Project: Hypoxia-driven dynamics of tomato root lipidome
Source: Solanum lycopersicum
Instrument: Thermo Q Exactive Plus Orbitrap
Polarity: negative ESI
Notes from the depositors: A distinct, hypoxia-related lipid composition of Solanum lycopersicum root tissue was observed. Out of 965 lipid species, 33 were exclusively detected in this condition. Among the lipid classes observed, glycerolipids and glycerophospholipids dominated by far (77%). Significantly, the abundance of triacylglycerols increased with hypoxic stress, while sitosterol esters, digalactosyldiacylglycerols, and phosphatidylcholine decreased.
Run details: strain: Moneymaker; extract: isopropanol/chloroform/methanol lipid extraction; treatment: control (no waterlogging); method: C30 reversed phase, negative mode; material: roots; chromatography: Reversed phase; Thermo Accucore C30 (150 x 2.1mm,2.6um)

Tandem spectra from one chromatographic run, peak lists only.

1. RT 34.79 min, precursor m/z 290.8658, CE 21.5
m/z|INTENSITY
112.9842|2.21
164.8880|10.92
258.8758|100.00
290.8657|3.30

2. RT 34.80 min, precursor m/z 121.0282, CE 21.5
m/z|INTENSITY
61.9869|3.04
69.9215|22.63
94.0285|4.43
121.0282|100.00

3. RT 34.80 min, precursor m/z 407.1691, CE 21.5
m/z|INTENSITY
68.9943|8.45
69.0425|61.82
112.9842|100.00

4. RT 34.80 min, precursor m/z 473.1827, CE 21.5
m/z|INTENSITY
52.9885|2.78
68.9942|9.30
82.8882|2.59
94.0313|2.97
112.9843|100.00
141.1029|2.73
141.8744|2.89
247.7284|3.21
350.6742|3.27
392.3707|3.07

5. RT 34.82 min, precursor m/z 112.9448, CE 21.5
m/z|INTENSITY
68.9943|100.00

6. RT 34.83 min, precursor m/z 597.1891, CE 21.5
m/z|INTENSITY
91.0204|5.84
100.9320|18.58
112.9843|19.59
115.9193|46.24
158.9744|100.00
283.2477|3.61
364.0575|3.87
398.9669|3.06

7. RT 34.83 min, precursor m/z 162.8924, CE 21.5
m/z|INTENSITY
118.9913|3.98
119.0491|3.70
143.1268|1.07
150.0796|0.94
162.8926|100.00

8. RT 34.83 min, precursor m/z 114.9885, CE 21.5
m/z|INTENSITY
59.0486|4.20
68.9942|100.00
70.9939|15.86
71.0123|6.51
71.0485|3.05
97.9296|7.97
99.9243|40.82
106.0283|3.52
114.9888|10.75

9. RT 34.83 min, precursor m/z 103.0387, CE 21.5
m/z|INTENSITY
57.0331|100.00
59.0125|5.41
59.0488|22.55
103.0387|17.21

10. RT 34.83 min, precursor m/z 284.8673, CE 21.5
m/z|INTENSITY
112.9840|10.52
158.8901|7.84
252.8770|100.00
280.8591|2.05
284.8671|4.44

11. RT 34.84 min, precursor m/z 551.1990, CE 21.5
m/z|INTENSITY
68.9942|10.73
112.9842|100.00

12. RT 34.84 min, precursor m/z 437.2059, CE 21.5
m/z|INTENSITY
68.9943|9.70
112.9842|100.00

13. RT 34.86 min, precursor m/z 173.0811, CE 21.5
m/z|INTENSITY
57.0331|4.28
59.0124|11.68
70.9403|10.83
76.9575|6.38
78.9531|7.14
111.0802|55.76
112.9842|15.95
127.1119|3.26
129.0547|5.58
129.0907|5.63
155.8858|4.70
156.8944|7.29
173.0811|100.00

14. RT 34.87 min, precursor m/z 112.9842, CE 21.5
m/z|INTENSITY
68.9942|100.00
112.9843|9.86

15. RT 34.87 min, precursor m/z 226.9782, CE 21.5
m/z|INTENSITY
68.9942|8.51
112.9843|100.00

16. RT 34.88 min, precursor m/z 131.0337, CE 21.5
m/z|INTENSITY
62.9876|13.65
85.0642|62.44
87.0437|100.00
99.9243|29.16
113.9249|27.76
131.0337|44.77

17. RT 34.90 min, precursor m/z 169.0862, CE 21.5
m/z|INTENSITY
70.0013|31.88
70.0054|7.09
71.0121|3.81
71.0487|9.20
97.0644|7.31
125.0595|13.89
125.0959|100.00
169.0860|40.45

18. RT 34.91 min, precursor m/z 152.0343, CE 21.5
m/z|INTENSITY
69.0197|38.50
69.0239|18.44
108.0440|6.76
122.0360|6.93
152.0342|100.00

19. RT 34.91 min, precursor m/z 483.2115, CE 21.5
m/z|INTENSITY
91.0205|15.89
100.9326|22.47
112.9843|60.74
114.1422|12.26
115.9193|50.68
158.9743|100.00
391.7367|13.17
467.3930|18.55

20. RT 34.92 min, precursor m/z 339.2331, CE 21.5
m/z|INTENSITY
163.1115|3.86
339.2331|100.00

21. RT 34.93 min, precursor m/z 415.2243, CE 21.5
m/z|INTENSITY
70.0264|100.00
112.9842|13.56
200.8499|11.27
212.9101|30.47
213.9133|15.10
241.9120|15.64
309.0122|9.93

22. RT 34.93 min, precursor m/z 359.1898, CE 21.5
m/z|INTENSITY
70.8907|16.10
112.9843|41.11
143.8873|13.96
212.1663|15.89
222.8798|17.85
233.1650|100.00
295.1817|29.47

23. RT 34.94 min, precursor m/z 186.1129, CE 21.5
m/z|INTENSITY
56.0334|2.50
83.9337|2.34
112.9841|4.25
125.0958|54.39
142.8969|17.53
158.8918|24.58
173.9444|2.22
174.2062|2.21
186.1127|100.00

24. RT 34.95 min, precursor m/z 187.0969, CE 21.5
m/z|INTENSITY
52.9359|1.69
59.0123|4.85
70.0456|4.76
70.0498|13.59
99.9243|7.14
112.9844|2.61
115.9193|4.57
116.9271|2.41
125.0960|54.74
126.0996|3.70
129.9349|2.21
142.8970|16.86
143.0704|2.35
143.1068|1.95
143.8980|21.00
144.9219|2.53
150.0237|1.69
158.8921|32.42
159.8929|31.52
175.9415|1.79
187.0970|100.00

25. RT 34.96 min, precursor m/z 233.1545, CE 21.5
m/z|INTENSITY
83.0489|2.95
97.0644|1.19
99.9239|1.73
112.9842|10.87
138.9989|28.98
157.8843|8.42
158.8921|8.93
158.9304|1.60
159.8927|7.90
176.9423|1.30
188.9420|10.63
200.8657|5.32
200.9394|28.10
201.8638|4.06
201.9403|29.42
233.1519|100.00

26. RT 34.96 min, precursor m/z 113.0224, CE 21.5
m/z|INTENSITY
59.0487|2.39
68.9942|100.00

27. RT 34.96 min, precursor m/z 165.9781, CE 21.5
m/z|INTENSITY
60.0490|2.54
122.0235|3.45
122.0320|3.59
163.1097|2.16
165.9781|100.00

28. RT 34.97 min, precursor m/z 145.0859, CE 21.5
m/z|INTENSITY
59.0123|3.38
71.0479|7.98
71.0524|5.88
71.0557|5.37
74.9679|2.52
83.0487|28.71
91.9037|2.53
99.0801|11.92
99.9244|6.06
100.9322|39.01
101.0593|23.74
101.9322|4.25
115.9193|100.00
116.9195|9.62
116.9272|4.53
145.0858|19.79

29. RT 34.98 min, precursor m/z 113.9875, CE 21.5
m/z|INTENSITY
57.0331|3.24
59.0487|4.47
68.9942|100.00
69.9976|89.06
113.9876|16.44

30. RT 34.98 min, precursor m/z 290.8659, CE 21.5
m/z|INTENSITY
70.0321|8.12
70.0363|3.61
164.8882|10.70
258.8758|100.00
290.8654|3.61

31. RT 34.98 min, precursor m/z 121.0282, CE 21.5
m/z|INTENSITY
66.0296|2.11
70.9760|13.24
83.0572|2.42
94.0284|3.40
121.0282|100.00

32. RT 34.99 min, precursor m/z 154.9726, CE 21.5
m/z|INTENSITY
58.9900|12.26
60.9856|27.00
68.9942|18.79
101.0369|2.25
112.9843|100.00

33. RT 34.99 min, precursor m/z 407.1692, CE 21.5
m/z|INTENSITY
68.9942|8.45
100.9275|3.09
112.9843|100.00
139.9325|2.44
151.9898|2.22

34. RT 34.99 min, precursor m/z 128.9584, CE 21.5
m/z|INTENSITY
85.0280|100.00
90.1255|21.78
99.9237|21.79
101.0232|23.79

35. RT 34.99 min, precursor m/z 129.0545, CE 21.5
m/z|INTENSITY
50.0326|21.98
61.9869|34.64
85.0280|100.00
101.0235|24.38
122.8641|19.98
129.0543|50.93

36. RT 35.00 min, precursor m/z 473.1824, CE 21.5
m/z|INTENSITY
64.9853|2.94
68.9413|84.33
68.9942|11.58
75.0691|2.94
112.9843|100.00
224.2612|3.37

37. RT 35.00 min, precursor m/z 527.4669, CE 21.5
m/z|INTENSITY
71.0429|1.72
71.0493|5.92
71.0536|3.30
91.0206|2.97
112.9843|4.47
115.9192|3.29
186.9098|1.77
197.9238|1.86
199.8497|4.35
212.9098|13.04
215.9339|3.68
241.9136|19.03
281.8548|2.24
297.8511|1.99
325.8421|2.85
435.4228|2.89
527.4666|100.00

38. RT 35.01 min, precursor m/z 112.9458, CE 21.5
m/z|INTENSITY
59.0488|2.01
68.9943|100.00

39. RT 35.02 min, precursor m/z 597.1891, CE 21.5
m/z|INTENSITY
50.9522|2.40
71.0745|2.63
91.0210|2.93
100.9322|17.79
112.9844|17.09
115.9193|44.82
158.9745|100.00
240.1591|3.19
366.1171|2.79
505.4953|3.41

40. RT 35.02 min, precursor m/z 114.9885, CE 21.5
m/z|INTENSITY
59.0124|3.26
68.9943|100.00
69.9978|2.69
71.0123|10.63
97.9298|5.92
99.9244|26.20
114.9885|7.93

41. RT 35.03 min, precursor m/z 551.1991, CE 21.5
m/z|INTENSITY
68.9942|11.46
112.9843|100.00

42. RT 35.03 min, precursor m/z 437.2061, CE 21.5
m/z|INTENSITY
68.9942|9.34
112.9843|100.00

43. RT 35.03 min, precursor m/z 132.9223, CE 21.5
m/z|INTENSITY
100.9258|2.31
100.9322|7.40
115.9194|100.00
116.9197|5.69
132.9220|19.48

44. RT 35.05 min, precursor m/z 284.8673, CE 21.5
m/z|INTENSITY
112.9844|9.77
158.8898|12.46
252.8772|100.00
284.8670|3.93

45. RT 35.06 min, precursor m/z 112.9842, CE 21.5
m/z|INTENSITY
68.9942|100.00
112.9842|9.36

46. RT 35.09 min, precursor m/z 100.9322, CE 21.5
m/z|INTENSITY
57.0334|2.99
69.0663|2.38
100.9322|100.00

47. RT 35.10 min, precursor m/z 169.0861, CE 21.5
m/z|INTENSITY
71.0487|9.80
83.0489|6.32
97.0645|9.87
125.0600|6.89
125.0960|100.00
126.0993|5.35
169.0862|52.49

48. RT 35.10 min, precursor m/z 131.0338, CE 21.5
m/z|INTENSITY
58.9585|10.42
85.0643|39.04
87.0437|100.00
99.9245|23.14
112.1069|10.40
113.9247|27.44
131.0335|41.82

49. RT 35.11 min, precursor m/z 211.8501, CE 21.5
m/z|INTENSITY
71.0473|4.26
71.0515|5.18
71.0547|3.12
118.9227|5.69
167.1067|3.78
179.8584|100.00
180.8583|43.09
211.8486|14.01

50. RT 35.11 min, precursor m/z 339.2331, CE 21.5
m/z|INTENSITY
163.1115|3.18
339.2330|100.00

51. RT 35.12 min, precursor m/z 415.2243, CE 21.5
m/z|INTENSITY
63.9693|10.22
69.9193|13.72
69.9234|100.00
76.0646|9.54
86.0748|11.21
101.9789|10.89
110.9802|10.46
112.9843|14.01
144.9229|11.94
212.9102|35.16
213.9112|33.35
216.8447|12.32
218.9215|11.50
